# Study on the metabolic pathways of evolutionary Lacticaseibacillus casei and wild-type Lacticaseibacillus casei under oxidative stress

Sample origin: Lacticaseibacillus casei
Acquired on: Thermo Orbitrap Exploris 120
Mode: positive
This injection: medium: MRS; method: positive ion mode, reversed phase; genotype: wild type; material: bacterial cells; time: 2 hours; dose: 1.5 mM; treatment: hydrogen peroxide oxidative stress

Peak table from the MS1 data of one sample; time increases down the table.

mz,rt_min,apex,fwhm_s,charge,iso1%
401.7239,3.72,1.3e7,2,2,36
751.3660,3.72,1.2e7,3,1,39
413.2620,3.72,1.2e7,2,2,43
808.4908,3.72,9.5e6,2,1,45
383.2463,3.72,3.9e6,2,2,56
409.1785,3.72,3.5e6,2,-,-
631.8188,3.72,3.4e6,2,2,85
385.2669,3.72,3.0e6,2,-,-
410.1796,3.72,2.5e6,3,-,-
512.2814,3.72,2.1e6,2,-,-
393.2106,3.72,1.1e7,2,2,37
606.4058,3.72,1.0e7,2,1,30
404.7487,3.72,1.0e7,2,2,37
785.4139,3.72,9.8e6,2,1,36
583.3297,3.72,5.7e6,2,1,17
534.2950,3.72,4.5e6,3,2,38
489.7845,3.72,3.5e6,3,-,-
542.8078,3.72,3.5e6,2,-,-
374.1708,3.72,3.4e6,1,-,-
639.2410,3.72,2.4e6,2,-,-
408.6756,3.72,2.4e6,2,-,-
427.2770,3.72,2.3e6,1,-,-
549.7593,3.72,2.2e6,3,2,100
318.1814,3.72,2.0e6,2,-,-
86.8295,3.72,2.0e6,2,-,-
316.1292,3.73,6.5e6,2,-,-
378.2377,3.73,4.6e6,4,-,-
358.2699,3.73,4.3e6,2,1,25
690.4306,3.73,2.5e6,3,-,-
551.2639,3.73,2.1e6,2,-,-
557.8180,3.73,2.1e6,3,-,-
687.3326,3.73,9.6e6,2,2,84
464.2722,3.73,7.9e6,3,2,53
563.3466,3.73,5.6e6,3,-,-
568.2982,3.73,3.8e6,2,-,-
441.3072,3.73,3.7e6,4,-,-
579.3303,3.73,3.6e6,4,-,-
571.7724,3.73,3.5e6,3,1,31
407.2803,3.73,3.0e6,3,-,-
667.3522,3.73,2.7e6,2,1,41
460.3115,3.73,2.6e6,3,-,-
490.2753,3.73,2.4e6,1,-,-
370.1764,3.73,2.3e6,2,-,-
175.0865,3.73,2.2e6,1,-,-
393.2644,3.73,1.4e7,2,2,40
384.7511,3.73,1.2e7,2,2,33
745.4194,3.73,1.1e7,2,1,33
381.7265,3.73,1.0e7,2,-,-
373.2132,3.73,8.3e6,2,2,40
82.2741,3.73,5.7e6,2,-,-
556.3076,3.73,4.0e6,3,2,74
573.2771,3.73,3.0e6,2,-,-
628.3543,3.73,2.8e6,3,-,-
84.2680,3.73,1.9e6,2,-,-
426.7617,3.74,9.8e6,2,2,37
564.8211,3.74,4.7e6,3,2,70
314.1785,3.74,2.9e6,3,-,-
395.7433,3.74,2.0e6,2,-,-
435.2754,3.74,1.4e7,2,2,39
423.7371,3.74,1.1e7,2,2,35
415.2236,3.74,1.1e7,2,2,41
407.7313,3.74,9.5e6,2,2,59
829.4405,3.74,6.2e6,2,1,44
852.5169,3.74,5.7e6,2,1,47
91.6099,3.74,2.4e6,2,-,-
449.2907,3.74,2.4e6,2,-,-
627.3517,3.75,1.1e7,3,-,-
494.7982,3.75,4.6e6,2,2,42
595.2896,3.75,4.2e6,2,1,24
593.7857,3.75,3.2e6,3,2,94
572.2749,3.75,2.8e6,2,-,-
692.3506,3.75,2.8e6,3,1,48
372.2397,3.75,2.5e6,2,-,-
814.4556,3.75,2.3e6,2,1,56
585.8605,3.75,2.3e6,4,-,-
432.1927,3.75,2.0e6,2,-,-
486.2852,3.75,1.4e7,3,2,46
689.3954,3.75,1.1e7,2,1,33
586.8340,3.75,7.7e6,3,2,55
650.4326,3.75,7.0e6,2,1,39
578.3215,3.75,5.9e6,3,2,59
204.1229,3.75,4.6e6,2,-,-
318.6732,3.75,4.3e6,2,2,38
245.1858,3.75,4.2e6,3,-,-
353.7145,3.75,4.2e6,2,-,-
129.0910,3.75,2.6e6,2,-,-
388.6782,3.75,2.1e6,2,-,-
342.2023,3.75,2.1e6,2,-,-
711.3782,3.75,2.1e6,3,-,-
431.1912,3.75,2.1e6,2,2,57
345.2013,3.76,1.1e7,2,2,35
406.7643,3.76,1.0e7,2,2,36
395.2261,3.76,8.2e6,2,2,27
403.7396,3.76,7.8e6,3,-,-
303.1906,3.76,2.9e6,2,-,-
429.2928,3.76,1.9e6,2,-,-
812.5218,3.76,1.0e7,2,1,47
448.7758,3.76,8.1e6,1,2,41
789.4459,3.76,6.1e6,2,1,55
617.3033,3.76,3.8e6,3,2,59
525.3252,3.76,3.6e6,3,2,53
87.1660,3.76,2.8e6,2,-,-
601.8444,3.76,2.2e6,4,-,-
851.4845,3.77,1.1e7,3,1,38
608.8472,3.77,8.0e6,3,2,81
445.7502,3.77,7.6e6,2,2,43
437.2370,3.77,7.5e6,2,2,58
496.2769,3.77,4.3e6,2,1,35
896.5440,3.77,4.2e6,2,1,41
615.7992,3.77,4.0e6,3,2,108
873.4661,3.77,3.1e6,2,1,46
586.3058,3.77,2.2e6,3,-,-
530.3130,3.77,1.4e7,1,1,21
622.3211,3.77,8.0e6,2,1,37
600.3336,3.77,6.9e6,3,2,57
516.8119,3.77,6.6e6,3,2,57
504.3377,3.77,3.2e6,3,-,-
194.0811,3.78,7.7e6,2,-,-
547.3357,3.78,6.9e6,7,2,45
265.0971,3.78,3.7e6,2,-,-
653.3389,3.78,2.8e6,2,1,31
212.1412,3.78,2.5e6,2,-,-
470.7891,3.78,6.1e6,1,2,40
417.2391,3.78,5.7e6,2,2,42
459.2499,3.78,5.2e6,2,2,61
694.4591,3.78,5.2e6,2,1,38
70.3744,3.78,4.4e6,1,-,-
638.3149,3.78,4.3e6,3,2,83
671.3823,3.78,4.1e6,2,-,-
473.2759,3.78,3.8e6,2,-,-
70.4301,3.78,2.9e6,1,-,-
630.3301,3.78,2.4e6,2,-,-
284.1393,3.78,2.1e6,1,-,-
530.8130,3.79,1.5e7,3,-,-
750.4484,3.79,1.3e7,2,1,39
325.2038,3.79,1.3e7,2,2,27
649.4015,3.79,1.3e7,2,-,-
437.2909,3.79,1.3e7,2,2,49
630.8604,3.79,1.1e7,3,1,33
538.8248,3.79,1.1e7,3,2,49
479.3019,3.79,9.8e6,1,2,47
513.2871,3.79,8.9e6,2,2,76
622.3494,3.79,8.0e6,3,2,58
811.4898,3.79,7.6e6,3,1,40
467.7631,3.79,7.1e6,2,2,42
428.7774,3.79,7.0e6,1,2,36
733.4222,3.79,6.2e6,2,1,38
425.7527,3.79,6.1e6,2,-,-
375.7277,3.79,6.1e6,2,2,41
856.5483,3.79,4.4e6,2,1,64
333.7172,3.79,4.2e6,2,-,-
637.8120,3.79,3.3e6,2,-,-
940.5688,3.79,2.4e6,1,-,-
755.4040,3.79,2.2e6,2,-,-
917.4933,3.79,2.0e6,2,-,-
895.5112,3.79,5.7e6,2,1,32
833.4725,3.79,3.4e6,2,1,60
898.5167,3.79,2.1e6,1,-,-
72.8203,3.80,4.8e6,1,-,-
71.3204,3.80,4.2e6,3,-,-
70.4861,3.80,2.7e6,3,-,-
70.3746,3.80,1.1e7,2,-,-
652.8739,3.80,1.1e7,3,2,74
644.3597,3.80,9.0e6,3,2,63
70.4303,3.80,6.9e6,2,-,-
450.7909,3.80,5.2e6,1,2,45
447.7661,3.80,5.1e6,2,-,-
661.3298,3.80,4.0e6,3,2,69
659.8260,3.80,3.9e6,2,2,105
501.8172,3.80,3.6e6,1,-,-
72.2664,3.80,3.0e6,3,-,-
645.8700,3.80,2.9e6,4,-,-
667.8830,3.80,2.8e6,4,-,-
71.3763,3.80,2.7e6,3,-,-
72.3222,3.80,2.1e6,3,-,-
560.8379,3.80,1.4e7,3,2,51
355.7302,3.80,9.2e6,2,2,39
794.4745,3.80,9.2e6,2,1,40
459.3046,3.80,9.1e6,2,2,49
693.4282,3.80,9.0e6,2,-,-
956.5642,3.80,7.2e6,2,1,52
569.3516,3.80,7.1e6,3,2,64
683.3429,3.80,4.9e6,2,-,-
855.5162,3.80,4.2e6,2,-,-
364.2436,3.80,4.2e6,2,-,-
73.7663,3.80,4.0e6,1,-,-
439.2529,3.80,3.6e6,2,-,-
738.4854,3.80,3.5e6,2,-,-
777.4476,3.80,3.5e6,3,1,39
430.2432,3.80,3.3e6,2,-,-
548.3642,3.80,3.3e6,3,-,-
939.5376,3.80,3.0e6,2,-,-
715.4078,3.80,2.8e6,2,-,-
900.5753,3.80,2.7e6,2,-,-
311.1388,3.80,2.6e6,2,-,-
652.3445,3.80,2.6e6,2,-,-
660.8301,3.80,2.5e6,2,-,-
821.4395,3.81,1.3e7,2,1,53
674.8867,3.81,1.2e7,2,2,85
397.7408,3.81,7.6e6,3,2,52
682.3413,3.81,5.8e6,2,-,-
489.7763,3.81,4.6e6,2,2,47
481.2631,3.81,3.8e6,3,-,-
877.4987,3.81,2.3e6,2,-,-
674.3554,3.81,2.1e6,2,-,-
72.8205,3.81,1.2e7,2,-,-
73.7664,3.81,4.5e6,1,-,-
681.8380,3.81,3.2e6,3,-,-
561.8402,3.81,3.1e6,3,-,-
437.2569,3.81,2.5e6,3,3,84
74.7681,3.81,2.3e6,2,-,-
591.3640,3.82,1.2e7,2,2,58
75.2661,3.82,1.1e7,2,-,-
666.3732,3.82,9.2e6,3,2,70
75.3220,3.82,7.2e6,1,-,-
481.3177,3.82,6.6e6,1,2,57
523.3277,3.82,4.7e6,1,2,43
469.7792,3.82,4.0e6,2,-,-
472.8046,3.82,3.7e6,1,-,-
74.7124,3.82,3.7e6,2,-,-
73.8222,3.82,3.3e6,2,-,-
72.9320,3.82,3.2e6,2,-,-
683.8440,3.82,2.7e6,2,2,101
593.8422,3.82,2.6e6,2,-,-
689.8956,3.82,2.4e6,4,-,-
585.3282,3.82,2.3e6,3,-,-
613.3775,3.82,1.4e7,3,2,56
696.9001,3.82,1.3e7,3,2,80
75.2665,3.82,1.2e7,2,-,-
688.3856,3.82,1.0e7,3,2,62
916.5684,3.82,8.8e6,2,1,40
838.5010,3.82,5.5e6,2,1,41
77.7121,3.82,5.4e6,1,-,-
704.3538,3.82,5.4e6,3,2,45
76.2124,3.82,4.8e6,2,-,-
386.2565,3.82,4.7e6,3,2,62
737.4550,3.82,4.3e6,2,-,-
705.3555,3.82,4.3e6,3,2,65
763.8997,3.82,3.8e6,2,2,65
77.1583,3.82,3.7e6,2,-,-
461.2657,3.82,3.4e6,2,-,-
503.2767,3.82,3.1e6,2,-,-
76.2681,3.82,3.1e6,2,-,-
615.8551,3.82,3.0e6,3,2,72
75.3779,3.82,3.0e6,3,-,-
682.8421,3.82,2.7e6,2,-,-
77.2140,3.82,2.7e6,2,-,-
213.1596,3.82,2.3e6,2,-,-
419.7539,3.83,9.5e6,3,2,53
377.7434,3.83,8.1e6,3,2,58
208.0967,3.83,5.2e6,2,-,-
614.3029,3.83,4.1e6,3,-,-
348.7223,3.83,2.8e6,3,-,-
648.7168,3.83,2.2e6,1,-,-
782.5123,3.83,2.1e6,2,-,-
451.9325,3.83,9.3e6,2,3,62
472.6178,3.83,4.4e6,3,-,-
457.6080,3.83,3.2e6,3,3,109
703.8519,3.83,3.1e6,3,-,-
78.7140,3.83,2.3e6,3,-,-
77.7124,3.84,8.7e6,2,-,-
138.0549,3.84,6.8e6,2,-,-
120.0443,3.84,4.2e6,2,-,-
78.6583,3.84,3.5e6,3,-,-
515.8056,3.84,3.3e6,2,-,-
592.3917,3.84,3.3e6,2,-,-
477.9587,3.84,2.8e6,2,-,-
742.4307,3.84,2.4e6,1,-,-
725.8644,3.84,2.3e6,3,-,-
79.6600,3.84,2.1e6,3,-,-
718.9135,3.84,1.2e7,3,2,80
710.3986,3.84,6.3e6,2,2,83
531.8268,3.84,5.6e6,3,2,39
77.7681,3.84,5.6e6,3,-,-
726.3673,3.84,4.3e6,3,2,68
960.5949,3.84,3.4e6,2,-,-
637.8683,3.84,3.0e6,3,2,89
79.6042,3.84,2.9e6,3,-,-
678.0659,3.84,2.7e6,3,-,-
77.8238,3.84,2.5e6,3,-,-
362.7239,3.84,2.2e6,1,-,-
643.8478,3.84,2.1e6,2,-,-
629.3552,3.84,2.0e6,3,-,-
433.2534,3.85,1.2e7,2,2,48
399.7564,3.85,1.2e7,2,2,43
740.9261,3.85,9.5e6,3,2,86
80.1583,3.85,7.3e6,2,-,-
408.2695,3.85,6.2e6,2,2,32
732.4122,3.85,5.9e6,2,2,74
80.2140,3.85,5.4e6,2,-,-
607.3368,3.85,4.3e6,2,2,76
692.7422,3.85,3.5e6,2,3,128
882.5264,3.85,3.3e6,2,-,-
749.3814,3.85,3.0e6,2,2,50
747.8784,3.85,3.0e6,2,2,123
81.1042,3.85,2.9e6,3,-,-
82.0501,3.85,2.7e6,3,-,-
81.1600,3.85,2.5e6,2,-,-
80.2698,3.85,2.3e6,2,-,-
472.9521,3.85,2.2e6,3,-,-
526.2707,3.85,2.0e6,2,-,-
491.7922,3.85,2.0e6,1,-,-
486.9589,3.85,1.3e7,3,1,12
798.5048,3.85,7.1e6,3,1,50
492.6344,3.85,6.7e6,2,-,-
487.6275,3.85,5.5e6,3,-,-
631.8191,3.85,4.2e6,2,2,62
238.1072,3.85,3.6e6,2,-,-
507.9785,3.85,2.3e6,2,-,-
478.2931,3.85,2.1e6,3,-,-
691.7338,3.85,2.0e6,3,-,-
536.3111,3.86,1.4e7,2,2,41
544.8245,3.86,9.4e6,2,1,33
441.7668,3.86,8.5e6,2,2,38
71.1532,3.86,2.9e6,3,-,-
771.3948,3.86,2.6e6,2,-,-
636.4195,3.86,2.6e6,2,-,-
647.3734,3.86,2.3e6,3,3,77
677.0581,3.86,2.1e6,3,-,-
651.8696,3.86,2.0e6,2,-,-
494.3015,3.86,1.5e7,2,2,51
502.8140,3.86,1.2e7,2,2,43
511.3272,3.86,1.1e7,2,2,44
762.9388,3.86,9.7e6,2,2,97
553.3388,3.86,7.2e6,2,2,58
754.4256,3.86,5.5e6,2,2,70
82.6042,3.86,4.9e6,2,-,-
722.0934,3.86,4.4e6,3,-,-
659.8816,3.86,4.3e6,3,2,71
82.6600,3.86,3.3e6,2,-,-
498.3100,3.86,2.6e6,3,3,65
84.4961,3.86,2.5e6,3,-,-
83.5502,3.86,2.0e6,2,-,-
455.2665,3.87,9.3e6,2,2,43
421.7696,3.87,6.6e6,3,2,48
463.7799,3.87,5.5e6,2,2,57
842.5309,3.87,4.1e6,2,1,47
722.7625,3.87,2.9e6,2,-,-
770.3925,3.87,2.5e6,1,-,-
662.0482,3.87,1.9e6,3,-,-
413.2564,3.87,8.9e6,3,2,47
559.3317,3.87,8.4e6,3,2,39
784.9522,3.87,7.5e6,3,2,86
430.2827,3.87,5.6e6,3,2,42
512.9852,3.87,5.1e6,3,3,83
736.7685,3.87,4.0e6,2,3,130
575.8515,3.87,3.5e6,1,-,-
503.2861,3.87,3.0e6,1,-,-
673.3796,3.87,2.9e6,2,2,49
85.0501,3.87,2.8e6,3,-,-
776.4360,3.87,2.6e6,2,2,94
514.6367,3.87,2.4e6,2,-,-
676.7233,3.87,2.4e6,3,-,-
85.1059,3.87,2.3e6,2,-,-
86.9420,3.87,2.1e6,3,-,-
762.4678,3.87,1.9e6,2,-,-
521.9850,3.87,1.1e7,3,3,53
527.6606,3.87,8.8e6,2,3,79
533.3402,3.87,8.0e6,2,2,66
507.3098,3.87,7.7e6,3,3,69
558.3252,3.87,7.0e6,2,2,48
524.8270,3.87,6.5e6,3,-,-
807.4644,3.87,4.5e6,3,-,-
566.8375,3.87,4.5e6,2,1,59
691.3994,3.87,2.5e6,3,-,-
720.7499,3.87,2.4e6,3,3,95
824.4845,3.87,2.3e6,6,-,-
706.0738,3.87,2.3e6,3,-,-
73.5991,3.87,2.3e6,2,-,-
529.3127,3.87,2.1e6,1,-,-
807.9678,3.87,2.1e6,3,-,-
73.6549,3.87,2.0e6,1,-,-
581.3443,3.88,6.2e6,3,2,67
516.8154,3.88,5.3e6,2,2,70
485.7928,3.88,5.2e6,2,-,-
681.8946,3.88,4.9e6,3,2,63
543.9882,3.88,3.2e6,2,3,85
598.3733,3.88,2.9e6,3,2,50
766.7880,3.88,2.6e6,3,-,-
589.8589,3.88,2.3e6,2,-,-
76.0451,3.88,2.1e6,2,-,-
456.6044,3.88,2.0e6,4,-,-
542.3361,3.88,9.2e6,3,3,88
477.2785,3.88,5.8e6,2,2,45
703.9082,3.88,4.4e6,3,2,81
766.1191,3.88,2.7e6,3,-,-
546.6631,3.88,2.3e6,3,-,-
406.2484,3.88,2.1e6,4,-,-
551.3359,3.89,1.0e7,3,3,85
536.6606,3.89,8.9e6,3,3,98
435.2697,3.89,6.3e6,3,2,57
806.9642,3.89,6.2e6,3,-,-
546.8403,3.89,5.3e6,2,-,-
443.7832,3.89,5.3e6,2,2,54
538.3300,3.89,5.1e6,3,2,73
452.2956,3.89,4.6e6,2,2,44
780.7947,3.89,4.0e6,2,3,73
582.2191,3.89,3.2e6,2,-,-
580.3373,3.89,3.2e6,3,2,54
392.7484,3.89,2.5e6,4,-,-
